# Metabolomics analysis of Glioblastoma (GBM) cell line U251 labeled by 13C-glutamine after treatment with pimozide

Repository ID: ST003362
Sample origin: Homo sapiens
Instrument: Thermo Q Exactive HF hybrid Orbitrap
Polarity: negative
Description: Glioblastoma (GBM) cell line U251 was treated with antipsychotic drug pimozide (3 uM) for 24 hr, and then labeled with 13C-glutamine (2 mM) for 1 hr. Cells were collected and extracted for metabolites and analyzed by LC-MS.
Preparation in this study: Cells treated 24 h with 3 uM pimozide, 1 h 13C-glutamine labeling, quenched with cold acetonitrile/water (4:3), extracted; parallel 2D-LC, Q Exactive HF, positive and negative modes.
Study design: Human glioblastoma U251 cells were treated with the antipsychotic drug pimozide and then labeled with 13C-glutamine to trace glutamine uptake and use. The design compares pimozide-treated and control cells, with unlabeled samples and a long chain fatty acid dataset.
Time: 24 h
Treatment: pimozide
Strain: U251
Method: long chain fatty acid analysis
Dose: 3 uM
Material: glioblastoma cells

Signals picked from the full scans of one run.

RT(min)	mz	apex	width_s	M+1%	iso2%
13.18	388.307	1.0e5	2	-	-
13.18	433.318	9.1e4	3	-	-
13.18	479.411	3.7e5	3	37	-
13.18	520.341	1.2e5	3	-	-
13.18	490.331	1.5e5	4	32	-
13.19	716.454	1.1e5	2	52	-
13.19	396.313	1.1e5	4	-	-
13.19	334.208	1.6e5	4	-	-
13.19	692.326	1.1e5	3	-	-
13.19	678.437	9.9e4	3	30	-
13.20	351.127	1.8e5	3	25	-
13.20	254.211	1.7e5	3	-	-
13.20	257.222	1.2e5	3	-	-
13.20	194.989	8.9e4	63	-	-
13.20	525.392	3.8e5	2	33	6
13.20	637.337	2.7e5	7	31	-
13.20	605.479	2.1e5	3	44	-
13.20	403.196	1.3e5	13	-	-
13.20	401.192	1.0e5	4	-	-
13.20	255.215	2.9e5	3	22	-
13.20	391.000	1.1e5	74	-	-
13.20	419.301	1.1e5	3	-	-
13.20	380.130	1.1e5	4	-	-
13.20	336.180	8.7e4	1	-	-
13.21	713.354	1.9e5	7	-	-
13.21	427.164	9.3e4	3	-	-
13.21	443.302	1.1e5	5	-	-
13.23	629.480	2.1e5	2	41	-
13.23	397.333	1.1e5	4	-	-
13.23	427.355	9.0e4	2	-	-
13.23	622.409	4.2e5	3	36	-
13.23	283.228	3.0e5	3	-	-
13.23	433.354	1.9e5	3	28	-
13.23	406.296	1.5e5	3	-	-
13.23	579.376	1.2e5	3	-	-
13.23	608.394	6.7e5	3	34	9
13.23	401.291	1.9e5	3	-	-
13.23	447.369	1.5e5	3	29	-
13.23	285.207	9.0e4	4	-	-
13.24	413.247	1.2e5	3	-	-
13.24	335.260	1.5e5	3	-	-
13.24	420.276	1.4e5	4	31	-
13.24	565.361	1.2e5	3	33	-
13.24	387.275	2.2e5	3	-	-
13.25	568.399	8.9e4	3	-	-
13.25	543.319	2.4e5	7	30	-
13.25	413.291	6.3e5	8	26	-
13.25	679.410	1.0e5	6	40	-
13.26	408.191	9.3e4	7	-	-
13.26	340.276	9.1e4	3	-	-
13.27	557.334	2.1e5	3	-	-
13.27	342.198	1.2e5	7	-	-
13.27	421.203	2.1e5	8	-	-
13.27	439.126	1.7e5	7	33	-
13.27	370.992	2.0e5	34	-	-
13.28	407.188	3.7e5	8	-	-
13.28	427.307	1.6e5	3	-	-
13.28	523.304	1.0e5	7	-	-
13.28	356.263	2.1e5	12	-	-
13.28	369.302	2.1e5	4	-	-
13.28	374.986	1.9e5	33	-	-
13.28	511.358	9.9e4	2	-	-
13.28	459.333	1.1e5	5	31	-
13.29	277.217	5.1e5	4	19	-
13.29	508.341	1.0e5	2	-	-
13.30	670.410	5.7e5	3	41	9
13.30	239.202	4.3e5	3	-	-
13.30	684.427	3.3e5	3	42	14
13.31	522.392	1.7e5	3	-	-
13.32	508.377	2.9e5	3	-	-
13.32	558.359	8.8e4	3	31	-
13.32	371.224	9.8e4	3	-	-
13.32	509.382	8.8e4	3	-	-
13.33	511.304	3.4e5	7	30	11
13.33	626.341	6.6e5	8	-	-
13.33	478.330	4.2e5	3	29	-
13.33	610.411	2.8e5	3	31	-
13.34	339.273	1.7e5	2	25	-
13.34	241.218	6.9e5	6	17	-
13.34	596.394	4.7e5	3	33	-
13.34	627.344	1.7e5	8	-	-
13.34	447.332	1.2e5	4	-	-
13.34	303.224	9.5e4	3	-	-
13.35	285.207	2.4e5	4	-	-
13.35	621.263	2.5e5	3	37	15
13.35	597.302	1.6e5	3	43	-
13.35	234.011	6.8e5	3	10	4
13.35	570.264	4.0e5	3	36	6
13.35	567.291	3.7e5	3	38	-
13.35	543.245	2.9e5	3	38	42
13.37	660.427	1.3e5	3	-	-
13.37	646.411	2.3e5	3	41	-
13.37	187.098	6.2e5	3	11	-
13.37	566.385	1.4e5	3	33	-
13.38	680.457	9.6e4	7	46	-
13.39	298.247	2.9e5	4	11	-
13.39	461.339	1.3e5	3	30	-
13.40	443.301	2.2e5	4	-	-
13.42	461.282	1.3e5	3	32	-
13.42	449.291	4.6e5	3	31	7
